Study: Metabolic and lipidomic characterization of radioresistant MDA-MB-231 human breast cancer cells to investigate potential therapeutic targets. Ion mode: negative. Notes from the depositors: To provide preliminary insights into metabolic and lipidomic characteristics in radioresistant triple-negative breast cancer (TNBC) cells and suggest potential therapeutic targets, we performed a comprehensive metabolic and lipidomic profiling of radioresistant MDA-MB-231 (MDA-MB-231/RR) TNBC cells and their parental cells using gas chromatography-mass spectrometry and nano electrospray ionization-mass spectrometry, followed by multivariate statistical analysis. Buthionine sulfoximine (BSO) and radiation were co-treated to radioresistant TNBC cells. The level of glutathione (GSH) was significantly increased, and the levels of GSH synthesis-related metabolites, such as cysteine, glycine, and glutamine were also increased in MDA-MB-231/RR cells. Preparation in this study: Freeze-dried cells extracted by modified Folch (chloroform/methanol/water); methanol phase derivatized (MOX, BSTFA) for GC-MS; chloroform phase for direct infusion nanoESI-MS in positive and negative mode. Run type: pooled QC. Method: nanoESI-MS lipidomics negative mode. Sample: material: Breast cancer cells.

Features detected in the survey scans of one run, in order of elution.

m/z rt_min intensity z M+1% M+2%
538.0 0.28 6.7e3 - - -
810.6 0.28 4.4e3 - - -
639.9 0.28 3.9e3 - - -
588.1 0.28 7.1e3 - - -
1062.7 0.28 3.2e3 - - -
580.1 0.28 5.7e3 - - -
718.6 0.28 5.5e3 1 45 -
808.9 0.28 5.5e3 - - -
538.5 0.28 4.6e3 - - -
1066.0 0.28 3.9e3 - - -
1041.6 0.28 3.4e3 - - -
532.9 0.28 2.9e3 - - -
511.2 0.28 6.9e3 - - -
592.2 0.28 5.6e3 - - -
580.1 0.28 5.2e3 - - -
1064.9 0.28 3.4e3 - - -
1088.5 0.28 3.0e3 1 74 -
553.1 0.28 2.9e3 - - -
793.5 0.28 2.8e3 - - -
618.2 0.29 3.7e3 - - -
599.8 0.29 3.4e3 - - -
1012.5 0.29 3.0e3 - - -
623.4 0.29 2.9e3 - - -
820.4 0.29 2.9e3 - - -
791.4 0.29 2.8e3 - - -
534.2 0.29 4.9e3 - - -
1068.7 0.29 3.6e3 - - -
758.8 0.29 3.5e3 - - -
638.0 0.29 3.3e3 - - -
865.5 0.29 3.2e3 - - -
1036.6 0.29 3.0e3 - - -
718.6 0.29 6.5e3 1 71 -
1087.4 0.29 3.2e3 1 80 -
834.1 0.29 3.1e3 - - -
633.5 0.29 2.9e3 - - -
836.6 0.29 4.3e3 - - -
773.5 0.29 4.2e3 - - -
844.4 0.29 3.0e3 - - -
560.0 0.29 6.7e3 - - -
606.6 0.29 5.6e3 - - -
509.4 0.29 5.4e3 - - -
783.4 0.29 3.7e3 - - -
583.9 0.30 7.5e3 - - -
587.8 0.30 5.2e3 - - -
617.2 0.30 4.4e3 - - -
597.2 0.30 4.2e3 - - -
762.3 0.30 4.2e3 - - -
510.4 0.30 3.2e3 - - -
631.5 0.30 3.1e3 - - -
1064.4 0.30 3.1e3 - - -
568.4 0.30 5.1e3 - - -
792.5 0.30 3.4e3 - - -
614.7 0.30 2.8e3 - - -
607.1 0.30 6.4e3 - - -
578.4 0.30 6.4e3 - - -
818.4 0.30 5.9e3 - - -
600.0 0.30 3.7e3 - - -
624.1 0.30 3.6e3 - - -
1039.0 0.30 3.6e3 - - -
596.9 0.30 3.4e3 - - -
816.4 0.30 3.2e3 - - -
1013.4 0.30 3.2e3 - - -
863.3 0.30 3.1e3 - - -
583.4 0.30 5.9e3 - - -
806.5 0.30 5.0e3 - - -
550.2 0.30 4.7e3 - - -
566.8 0.30 4.6e3 - - -
576.1 0.30 4.5e3 - - -
834.5 0.30 3.5e3 - - -
749.6 0.30 2.8e3 - - -
747.6 0.31 7.3e3 - - -
590.2 0.31 6.6e3 - - -
886.6 0.31 6.4e3 - - -
790.4 0.31 6.1e3 - - -
835.6 0.31 6.0e3 - - -
580.3 0.31 4.9e3 - - -
863.8 0.31 4.8e3 - - -
1062.4 0.31 4.1e3 - - -
1064.7 0.31 4.1e3 - - -
630.8 0.31 3.4e3 - - -
634.1 0.31 3.4e3 - - -
1030.6 0.31 2.9e3 - - -
552.1 0.31 4.1e3 - - -
606.3 0.31 4.1e3 - - -
581.1 0.31 4.0e3 - - -
1040.5 0.31 3.9e3 1 85 -
757.6 0.31 3.8e3 - - -
722.5 0.31 3.7e3 - - -
1012.5 0.31 3.6e3 - - -
889.6 0.31 3.6e3 - - -
809.8 0.31 3.4e3 - - -
539.7 0.31 3.2e3 - - -
619.0 0.31 3.1e3 - - -
596.2 0.31 6.9e3 - - -
835.6 0.31 5.6e3 - - -
819.5 0.31 4.5e3 - - -
579.0 0.31 4.1e3 - - -
816.4 0.31 3.6e3 - - -
1087.5 0.31 3.3e3 - - -
1087.7 0.31 3.0e3 - - -
762.8 0.31 2.8e3 - - -
784.1 0.31 5.4e3 - - -
614.4 0.31 4.5e3 - - -
598.3 0.31 3.7e3 - - -
642.1 0.31 3.3e3 - - -
636.0 0.31 2.8e3 - - -
587.7 0.31 6.0e3 - - -
805.6 0.31 4.3e3 - - -
616.8 0.31 4.1e3 - - -
1096.0 0.31 3.0e3 - - -
766.6 0.31 2.9e3 - - -
560.7 0.32 7.5e3 - - -
578.1 0.32 7.3e3 - - -
596.4 0.32 6.9e3 - - -
567.1 0.32 6.5e3 - - -
588.9 0.32 4.4e3 - - -
805.4 0.32 3.9e3 - - -
811.3 0.32 3.1e3 1 70 -
590.8 0.32 2.9e3 - - -
509.1 0.32 7.0e3 1 48 -
887.6 0.32 6.3e3 - - -
592.8 0.32 3.7e3 - - -
836.8 0.32 3.2e3 1 68 -
859.6 0.32 3.1e3 - - -
883.6 0.32 2.9e3 - - -
721.6 0.32 2.9e3 - - -
807.2 0.32 5.3e3 - - -
832.9 0.32 3.3e3 - - -
599.0 0.32 3.3e3 - - -
602.1 0.32 2.8e3 - - -
565.7 0.32 7.3e3 - - -
807.2 0.32 6.6e3 - - -
511.2 0.32 5.9e3 1 52 -
615.5 0.32 4.8e3 - - -
861.6 0.32 4.1e3 - - -
820.5 0.32 2.9e3 - - -
718.5 0.32 4.5e3 - - -
836.5 0.32 3.8e3 - - -
631.7 0.32 3.4e3 - - -
576.9 0.32 2.9e3 - - -
595.0 0.33 6.4e3 - - -
719.7 0.33 5.2e3 - - -
1014.5 0.33 3.1e3 - - -
835.2 0.33 2.9e3 - - -
551.2 0.33 4.1e3 - - -
508.5 0.33 4.0e3 - - -
1059.7 0.33 3.6e3 - - -
844.5 0.33 3.5e3 - - -
751.4 0.33 2.8e3 - - -
558.9 0.33 7.5e3 - - -
568.3 0.33 6.9e3 1 48 -
593.4 0.33 4.4e3 - - -
578.7 0.33 4.3e3 - - -
834.5 0.33 3.9e3 - - -
886.4 0.33 3.8e3 - - -
719.5 0.33 3.5e3 - - -
1088.6 0.33 3.2e3 1 57 -
746.6 0.33 2.8e3 - - -
613.9 0.33 4.5e3 - - -
626.2 0.33 4.3e3 - - -
1067.8 0.33 3.7e3 - - -
1040.9 0.33 3.1e3 - - -
862.6 0.34 3.5e3 - - -
1037.6 0.34 3.3e3 - - -
1069.2 0.34 3.2e3 - - -
619.1 0.34 3.0e3 - - -
642.3 0.34 2.8e3 - - -
1041.4 0.34 2.8e3 - - -
583.5 0.34 5.9e3 - - -
616.0 0.34 7.5e3 - - -
613.3 0.34 5.5e3 - - -
577.9 0.34 5.4e3 - - -
567.5 0.34 4.9e3 - - -
631.8 0.34 3.1e3 - - -
844.4 0.34 3.1e3 - - -
614.2 0.34 3.9e3 - - -
887.7 0.34 7.0e3 - - -
576.1 0.34 4.6e3 - - -
762.0 0.34 3.4e3 - - -
592.1 0.35 5.7e3 - - -
511.0 0.35 5.3e3 - - -
748.8 0.35 3.7e3 - - -
560.3 0.35 4.9e3 - - -
615.3 0.35 4.7e3 - - -
1039.6 0.35 3.5e3 - - -
846.5 0.35 2.8e3 - - -
608.0 0.35 7.3e3 - - -
539.0 0.35 7.1e3 - - -
761.5 0.35 6.7e3 - - -
863.6 0.35 5.7e3 - - -
583.8 0.35 5.4e3 - - -
606.3 0.35 5.1e3 - - -
552.1 0.35 4.4e3 - - -
512.1 0.35 3.3e3 - - -
764.5 0.35 3.0e3 - - -
791.4 0.35 2.9e3 - - -
1067.5 0.35 4.2e3 - - -
618.1 0.35 4.1e3 - - -
581.3 0.35 3.6e3 - - -
862.8 0.35 3.0e3 - - -
818.5 0.36 5.8e3 - - -
577.5 0.36 4.4e3 - - -
630.9 0.36 3.6e3 - - -
569.2 0.36 3.6e3 - - -
762.7 0.36 3.0e3 - - -
888.7 0.36 3.5e3 1 85 -
831.0 0.36 2.9e3 - - -
805.1 0.36 3.1e3 - - -
1042.6 0.36 2.9e3 - - -
550.2 0.36 4.6e3 - - -
783.9 0.36 4.3e3 - - -
597.0 0.36 3.8e3 - - -
1035.7 0.36 3.1e3 1 75 -
775.8 0.36 2.8e3 - - -
610.1 0.36 6.6e3 - - -
550.2 0.36 5.0e3 - - -
591.8 0.36 4.7e3 - - -
579.1 0.36 4.1e3 - - -
719.6 0.36 3.5e3 - - -
578.3 0.37 6.2e3 - - -
1066.5 0.37 4.6e3 - - -
617.3 0.37 3.8e3 - - -
1040.9 0.37 3.4e3 - - -
549.1 0.37 3.4e3 - - -
596.1 0.37 7.3e3 - - -
538.2 0.37 7.2e3 - - -
591.0 0.37 3.8e3 - - -
533.1 0.37 3.4e3 - - -
632.3 0.37 3.0e3 - - -
559.3 0.37 6.6e3 - - -
511.0 0.37 6.4e3 - - -
534.4 0.37 6.0e3 - - -
758.1 0.37 5.4e3 - - -
580.3 0.37 4.7e3 - - -
819.5 0.37 4.6e3 - - -
510.1 0.37 3.9e3 - - -
1065.4 0.37 3.7e3 - - -
630.7 0.37 3.7e3 - - -
831.2 0.37 3.1e3 - - -
1038.2 0.37 3.0e3 - - -
624.1 0.37 3.0e3 - - -
746.5 0.37 2.8e3 - - -
565.8 0.37 6.9e3 - - -
608.3 0.37 6.4e3 - - -
556.9 0.37 5.6e3 - - -
750.4 0.37 3.9e3 - - -
834.5 0.37 3.9e3 - - -
1065.2 0.37 3.6e3 - - -
579.6 0.37 3.1e3 - - -
567.6 0.38 3.7e3 - - -
580.4 0.38 3.6e3 - - -
1012.4 0.38 3.0e3 - - -
836.0 0.38 2.9e3 - - -
602.1 0.38 2.8e3 - - -
509.1 0.38 7.1e3 - - -
806.7 0.38 5.1e3 - - -
864.6 0.38 3.7e3 - - -
611.0 0.38 7.3e3 - - -
611.1 0.38 7.2e3 - - -
606.9 0.38 6.0e3 - - -
718.6 0.38 6.0e3 - - -
550.1 0.38 4.7e3 - - -
540.1 0.38 4.6e3 - - -
762.4 0.38 4.3e3 - - -
790.8 0.38 4.1e3 - - -
861.7 0.38 3.6e3 - - -
617.5 0.38 2.9e3 - - -
1042.4 0.38 2.8e3 1 101 -
748.6 0.38 6.2e3 - - -
784.2 0.38 6.1e3 - - -
641.0 0.38 2.8e3 - - -
560.4 0.38 5.8e3 - - -
831.5 0.38 4.0e3 - - -
776.5 0.38 3.5e3 - - -
810.6 0.38 3.4e3 - - -
592.8 0.38 3.2e3 - - -
1054.1 0.38 3.0e3 1 69 -
507.0 0.38 2.9e3 - - -
773.7 0.38 2.8e3 - - -
1084.6 0.38 2.8e3 1 88 -
759.2 0.39 5.5e3 - - -
833.8 0.39 3.5e3 - - -
1061.4 0.39 3.0e3 - - -
818.4 0.39 7.3e3 - - -
615.9 0.39 6.9e3 - - -
511.0 0.39 6.2e3 1 48 -
597.4 0.39 4.3e3 - - -
721.6 0.39 4.2e3 - - -
589.0 0.39 3.6e3 - - -
614.8 0.39 3.3e3 - - -
612.9 0.39 6.2e3 - - -
863.6 0.39 6.2e3 - - -
590.2 0.39 5.6e3 - - -
818.2 0.39 5.1e3 - - -
640.0 0.39 3.4e3 - - -
1090.3 0.39 2.9e3 - - -
509.7 0.39 2.8e3 - - -
595.2 0.39 7.4e3 - - -
559.1 0.39 7.3e3 - - -
722.6 0.39 4.6e3 - - -
789.9 0.39 3.9e3 - - -
626.0 0.39 2.8e3 - - -
581.8 0.39 4.0e3 - - -
775.5 0.39 3.6e3 - - -
577.9 0.40 6.3e3 - - -
508.8 0.40 5.1e3 - - -
632.3 0.40 4.4e3 - - -
809.8 0.40 4.0e3 - - -
539.9 0.40 3.6e3 - - -
766.5 0.40 3.5e3 - - -
865.5 0.40 2.8e3 1 64 -
760.7 0.40 7.3e3 - - -
580.5 0.40 3.8e3 - - -
774.5 0.40 3.7e3 - - -
792.4 0.40 3.3e3 - - -
807.2 0.40 5.4e3 - - -
719.6 0.40 4.7e3 - - -
1040.7 0.40 3.9e3 - - -
746.5 0.40 3.1e3 - - -
722.6 0.40 3.1e3 - - -
804.4 0.40 3.1e3 - - -
576.0 0.40 4.3e3 - - -
744.6 0.40 3.5e3 - - -
889.5 0.40 3.4e3 - - -
616.7 0.40 3.3e3 - - -
589.7 0.40 3.2e3 - - -
630.0 0.40 3.2e3 - - -
758.1 0.41 5.7e3 - - -
836.5 0.41 5.0e3 - - -
776.6 0.41 4.3e3 - - -
636.9 0.41 3.3e3 - - -
599.1 0.41 3.1e3 - - -
622.3 0.41 2.8e3 - - -
551.1 0.41 3.9e3 - - -
591.7 0.41 3.3e3 - - -
1068.4 0.41 3.2e3 - - -
548.1 0.41 3.0e3 - - -
747.6 0.41 7.0e3 - - -
612.0 0.41 5.8e3 - - -
635.0 0.41 3.1e3 - - -
812.7 0.41 3.1e3 1 54 -
805.6 0.41 2.9e3 - - -
639.3 0.41 2.9e3 - - -
535.6 0.41 7.2e3 - - -
567.2 0.41 7.0e3 - - -
593.1 0.41 3.9e3 - - -
579.3 0.41 3.8e3 - - -
636.0 0.41 2.8e3 - - -
911.6 0.41 2.8e3 - - -
807.7 0.41 7.5e3 - - -
600.0 0.41 4.3e3 - - -
1070.1 0.41 3.0e3 - - -
721.6 0.41 2.9e3 - - -
1042.3 0.41 2.9e3 - - -
634.1 0.41 2.8e3 - - -
565.8 0.42 7.2e3 - - -
509.3 0.42 6.4e3 - - -
558.1 0.42 4.7e3 - - -
1061.5 0.42 2.9e3 - - -
559.3 0.42 7.1e3 - - -
785.1 0.42 6.6e3 - - -
596.2 0.42 6.5e3 - - -
510.4 0.42 4.1e3 - - -
1039.6 0.42 3.6e3 - - -
607.0 0.42 5.3e3 - - -
819.4 0.42 4.8e3 - - -
633.0 0.42 4.7e3 - - -
598.3 0.42 3.9e3 - - -
590.9 0.42 3.8e3 - - -
864.6 0.42 3.6e3 - - -
806.2 0.42 3.3e3 - - -
569.2 0.42 3.1e3 - - -
811.3 0.42 3.0e3 - - -
591.1 0.42 4.3e3 - - -
833.5 0.42 3.9e3 - - -
1063.9 0.42 3.6e3 - - -
576.5 0.42 3.3e3 - - -
719.6 0.42 3.9e3 - - -
805.7 0.42 3.6e3 - - -
1012.3 0.42 3.1e3 - - -
550.1 0.43 5.3e3 - - -
1064.6 0.43 4.1e3 - - -
579.1 0.43 3.6e3 - - -
556.3 0.43 3.5e3 - - -
1061.0 0.43 3.0e3 - - -
1038.9 0.43 2.9e3 - - -
539.1 0.43 7.3e3 - - -
642.0 0.43 3.2e3 - - -
718.6 0.43 5.1e3 - - -
590.0 0.43 4.9e3 - - -
613.3 0.43 4.6e3 - - -
551.1 0.43 3.9e3 - - -
640.1 0.43 3.6e3 - - -
599.7 0.43 3.3e3 - - -
583.2 0.43 7.1e3 - - -
748.6 0.43 7.0e3 1 46 -
595.4 0.43 5.8e3 - - -
1038.0 0.43 3.2e3 - - -
1066.8 0.44 4.6e3 - - -
820.4 0.44 3.6e3 - - -
